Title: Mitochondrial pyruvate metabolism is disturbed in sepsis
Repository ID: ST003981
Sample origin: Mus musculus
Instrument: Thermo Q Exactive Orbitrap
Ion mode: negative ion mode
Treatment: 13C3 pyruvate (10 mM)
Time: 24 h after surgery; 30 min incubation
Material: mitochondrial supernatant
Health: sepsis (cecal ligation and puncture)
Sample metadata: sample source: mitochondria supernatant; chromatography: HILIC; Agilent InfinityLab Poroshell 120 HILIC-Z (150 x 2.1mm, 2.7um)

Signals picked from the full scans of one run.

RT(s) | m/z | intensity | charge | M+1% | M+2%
1288 | 214.108 | 2.7e6 | 1 | 11 | -
1289 | 244.118 | 1.2e6 | - | - | -
1290 | 244.155 | 1.2e7 | 1 | 14 | -
1290 | 371.290 | 3.4e5 | - | - | -
1290 | 313.248 | 3.3e5 | - | - | -
1292 | 209.137 | 3.5e5 | - | - | -
1294 | 208.134 | 2.8e6 | - | - | -
1294 | 174.077 | 6.9e5 | - | - | -
1294 | 298.237 | 6.6e5 | - | - | -
1295 | 130.087 | 6.5e5 | - | - | -
1301 | 173.082 | 3.4e6 | 1 | 9 | -
1301 | 242.103 | 8.2e5 | - | - | -
1301 | 265.130 | 4.2e5 | - | - | -
1301 | 241.107 | 3.4e5 | - | - | -
1302 | 395.148 | 6.7e5 | - | - | -
1302 | 257.150 | 3.8e5 | - | - | -
1303 | 153.056 | 2.2e6 | 1 | 8 | -
1303 | 128.108 | 2.1e6 | 1 | 8 | -
1303 | 298.128 | 6.6e5 | - | - | -
1303 | 294.131 | 3.5e5 | - | - | -
1306 | 422.202 | 3.9e5 | - | - | -
1307 | 116.928 | 1.0e7 | - | - | -
1307 | 171.103 | 6.2e6 | 1 | 10 | -
1307 | 184.098 | 4.8e6 | 1 | 11 | -
1307 | 216.123 | 1.2e6 | 1 | 13 | -
1309 | 192.139 | 1.6e6 | 1 | 12 | -
1309 | 441.296 | 5.0e5 | - | - | -
1309 | 268.227 | 3.7e5 | - | - | -
1310 | 274.165 | 2.1e6 | 1 | 12 | -
1310 | 264.136 | 7.9e5 | - | - | -
1310 | 317.206 | 6.1e5 | - | - | -
1310 | 388.269 | 3.9e5 | - | - | -
1312 | 464.104 | 6.0e5 | - | - | -
1313 | 241.107 | 3.1e5 | - | - | -
1316 | 280.154 | 9.1e5 | - | - | -
1316 | 240.069 | 4.4e5 | - | - | -
1318 | 194.118 | 6.7e5 | - | - | -
1318 | 250.119 | 5.0e5 | - | - | -
1321 | 211.097 | 5.1e5 | - | - | -
1321 | 316.175 | 4.3e5 | - | - | -
1323 | 337.284 | 4.9e5 | - | - | -
1325 | 232.155 | 3.3e5 | - | - | -
1326 | 272.186 | 6.3e6 | 1 | 14 | -
1327 | 529.422 | 3.3e5 | - | - | -
1329 | 284.222 | 4.3e6 | - | - | -
1329 | 255.072 | 4.0e5 | - | - | -
1329 | 213.169 | 3.3e5 | - | - | -
1329 | 236.092 | 3.7e5 | - | - | -
1330 | 199.097 | 8.4e5 | - | - | -
1330 | 231.106 | 4.8e5 | - | - | -
1331 | 285.225 | 7.5e5 | - | - | -
1332 | 230.103 | 4.3e6 | - | - | -
1332 | 269.121 | 5.0e5 | - | - | -
1333 | 220.097 | 3.2e5 | - | - | -
1333 | 159.122 | 6.0e5 | - | - | -
1334 | 325.248 | 5.6e5 | - | - | -
1335 | 510.329 | 5.0e5 | - | - | -
1335 | 314.232 | 3.3e5 | - | - | -
1336 | 273.181 | 6.6e5 | - | - | -
1336 | 302.260 | 5.3e5 | - | - | -
1336 | 174.113 | 1.4e6 | - | - | -
1337 | 158.119 | 7.2e6 | - | - | -
1337 | 196.061 | 4.8e6 | 1 | 10 | -
1337 | 185.082 | 3.3e6 | 1 | 10 | -
1337 | 198.113 | 2.5e6 | 1 | 12 | -
1337 | 286.238 | 2.4e6 | 1 | 18 | -
1337 | 168.139 | 2.3e6 | 1 | 10 | -
1337 | 125.061 | 2.2e6 | - | - | -
1337 | 201.124 | 1.6e6 | - | - | -
1337 | 227.176 | 1.5e6 | - | - | -
1337 | 154.124 | 9.3e5 | - | - | -
1337 | 173.118 | 3.3e5 | - | - | -
1337 | 224.129 | 5.1e6 | 1 | 14 | -
1337 | 268.118 | 3.7e6 | - | - | -
1337 | 231.171 | 5.4e5 | - | - | -
1337 | 192.103 | 3.8e5 | - | - | -
1339 | 401.337 | 3.4e5 | - | - | -
1340 | 255.134 | 8.0e5 | - | - | -
1341 | 226.108 | 1.8e6 | 1 | 12 | -
1342 | 240.123 | 5.3e6 | - | - | -
1345 | 237.160 | 1.0e6 | - | - | -
1346 | 241.127 | 6.7e5 | - | - | -
1347 | 142.087 | 4.0e6 | - | - | -
1347 | 212.979 | 6.1e5 | - | - | -
1348 | 283.165 | 5.4e5 | - | - | -
1348 | 214.127 | 3.7e5 | - | - | -
1349 | 169.050 | 4.5e5 | - | - | -
1349 | 357.274 | 3.3e5 | - | - | -
1350 | 274.201 | 1.4e6 | 1 | 15 | -
1350 | 168.989 | 1.1e6 | - | - | -
1350 | 254.085 | 9.8e5 | - | - | -
1350 | 319.141 | 3.9e5 | - | - | -
1350 | 143.091 | 3.3e5 | - | - | -
1351 | 213.124 | 3.0e6 | - | - | -
1351 | 266.139 | 1.6e6 | - | - | -
1351 | 314.269 | 8.5e5 | 1 | 22 | -
1352 | 230.139 | 1.4e6 | - | - | -
1352 | 283.117 | 1.2e6 | - | - | -
1352 | 246.134 | 7.2e5 | - | - | -
1353 | 352.156 | 1.4e6 | - | - | -
